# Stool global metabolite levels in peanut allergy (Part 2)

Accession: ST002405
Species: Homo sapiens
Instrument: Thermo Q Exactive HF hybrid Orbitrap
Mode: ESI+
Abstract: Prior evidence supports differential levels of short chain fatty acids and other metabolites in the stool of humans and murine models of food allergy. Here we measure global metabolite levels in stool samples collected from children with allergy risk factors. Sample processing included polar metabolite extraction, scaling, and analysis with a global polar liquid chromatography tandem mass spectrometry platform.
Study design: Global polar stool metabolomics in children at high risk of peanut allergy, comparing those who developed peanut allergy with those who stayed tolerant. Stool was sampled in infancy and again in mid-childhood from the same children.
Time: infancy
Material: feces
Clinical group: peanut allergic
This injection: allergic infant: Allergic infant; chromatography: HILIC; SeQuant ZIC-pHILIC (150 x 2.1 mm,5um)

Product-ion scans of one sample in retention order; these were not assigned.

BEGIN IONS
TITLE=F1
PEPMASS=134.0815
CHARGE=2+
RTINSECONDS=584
53.040 3
70.066 37
71.050 15
74.024 39
84.070 3
88.076 100
98.097 7
107.874 3
116.071 11
134.081 12
END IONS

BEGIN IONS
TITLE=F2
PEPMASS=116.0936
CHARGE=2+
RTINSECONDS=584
70.066 100
END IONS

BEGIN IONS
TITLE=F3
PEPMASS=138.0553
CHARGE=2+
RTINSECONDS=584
68.050 3
69.034 23
77.485 2
82.066 8
88.673 3
96.045 89
97.029 3
110.061 6
138.055 100
152.224 2
END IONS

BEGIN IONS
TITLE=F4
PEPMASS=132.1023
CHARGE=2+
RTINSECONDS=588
69.071 6
74.693 2
86.097 100
107.880 2
132.102 6
END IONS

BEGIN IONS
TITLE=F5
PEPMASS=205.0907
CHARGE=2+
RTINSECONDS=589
96.045 11
97.048 13
127.059 28
138.055 16
139.059 100
141.074 22
145.069 24
169.069 33
187.080 33
205.090 11
END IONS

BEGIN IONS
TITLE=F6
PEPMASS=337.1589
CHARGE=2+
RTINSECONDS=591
70.066 47
116.071 100
204.087 6
222.097 4
300.332 7
END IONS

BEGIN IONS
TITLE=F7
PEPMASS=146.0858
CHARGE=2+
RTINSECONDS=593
60.082 55
87.045 100
END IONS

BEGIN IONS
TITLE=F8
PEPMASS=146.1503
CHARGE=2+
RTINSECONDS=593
60.082 51
87.045 100
END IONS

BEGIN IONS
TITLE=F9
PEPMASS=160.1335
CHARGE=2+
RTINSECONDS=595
55.055 13
58.066 1
59.050 3
60.082 16
83.050 3
96.081 1
101.060 16
114.055 1
160.133 100
END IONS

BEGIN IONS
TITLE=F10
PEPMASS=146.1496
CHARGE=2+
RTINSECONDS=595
60.082 53
87.045 100
END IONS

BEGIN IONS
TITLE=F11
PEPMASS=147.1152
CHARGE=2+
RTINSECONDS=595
60.082 54
61.085 35
87.045 81
88.048 100
END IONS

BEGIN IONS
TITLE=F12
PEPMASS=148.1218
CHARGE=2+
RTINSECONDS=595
60.082 22
61.085 6
74.007 9
84.081 2
87.045 4
88.048 14
89.049 33
102.001 2
120.012 6
148.123 100
END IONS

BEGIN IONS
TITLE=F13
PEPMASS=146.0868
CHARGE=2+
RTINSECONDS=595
60.082 53
87.045 100
END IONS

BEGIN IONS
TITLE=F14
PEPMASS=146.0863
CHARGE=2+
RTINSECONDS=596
60.082 54
87.045 100
END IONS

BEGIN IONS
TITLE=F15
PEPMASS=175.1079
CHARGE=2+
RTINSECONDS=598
70.066 100
112.076 95
116.071 11
129.102 11
175.108 27
END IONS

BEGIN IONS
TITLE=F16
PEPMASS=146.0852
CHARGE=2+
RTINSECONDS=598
60.082 56
87.045 100
END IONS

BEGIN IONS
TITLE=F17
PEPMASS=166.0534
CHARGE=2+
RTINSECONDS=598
56.050 30
74.024 100
74.061 2
75.027 28
102.055 17
120.081 14
124.048 2
149.027 19
166.053 29
END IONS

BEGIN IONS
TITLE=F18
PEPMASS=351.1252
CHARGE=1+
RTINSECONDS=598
205.068 13
351.126 100
END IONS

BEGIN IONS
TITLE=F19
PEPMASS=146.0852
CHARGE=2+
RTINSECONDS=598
60.082 53
87.045 100
END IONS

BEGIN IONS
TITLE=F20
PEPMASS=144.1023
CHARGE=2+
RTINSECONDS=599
58.066 48
59.074 20
144.102 100
END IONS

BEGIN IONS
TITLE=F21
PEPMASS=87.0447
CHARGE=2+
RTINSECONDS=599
58.538 2
64.415 2
76.723 2
76.754 2
80.033 2
83.650 2
83.841 2
87.045 100
96.225 2
101.704 2
END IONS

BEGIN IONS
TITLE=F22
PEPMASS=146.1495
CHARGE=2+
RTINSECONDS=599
60.082 54
87.045 100
END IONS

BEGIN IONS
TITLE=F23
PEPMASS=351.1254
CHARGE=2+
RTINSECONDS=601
205.068 12
300.346 1
351.126 100
END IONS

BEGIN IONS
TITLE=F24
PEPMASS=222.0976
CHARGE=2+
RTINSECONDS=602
60.045 15
84.045 41
96.045 33
98.061 16
126.055 99
138.055 100
144.066 69
168.066 39
186.076 68
204.087 50
END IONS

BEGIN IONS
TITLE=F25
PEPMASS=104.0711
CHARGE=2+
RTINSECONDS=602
58.066 100
104.071 3
END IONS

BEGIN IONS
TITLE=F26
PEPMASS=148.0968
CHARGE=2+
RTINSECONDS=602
60.082 62
61.085 21
74.007 19
84.082 90
85.065 13
88.048 39
89.049 100
120.012 13
130.087 23
148.097 19
END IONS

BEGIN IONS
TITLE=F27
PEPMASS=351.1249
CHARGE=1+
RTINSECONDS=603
205.068 13
300.331 1
351.126 100
END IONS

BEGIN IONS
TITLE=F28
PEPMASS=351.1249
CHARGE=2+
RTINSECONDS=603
205.068 14
300.359 1
351.126 100
END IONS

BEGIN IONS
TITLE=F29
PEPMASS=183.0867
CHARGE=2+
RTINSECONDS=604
57.034 11
69.034 100
83.050 29
85.029 21
87.045 13
99.044 14
103.040 10
111.044 29
129.055 41
147.066 14
END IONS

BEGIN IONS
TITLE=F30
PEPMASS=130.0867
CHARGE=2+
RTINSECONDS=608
56.050 3
57.071 4
67.055 8
74.024 3
74.097 3
84.045 4
84.081 100
130.086 30
END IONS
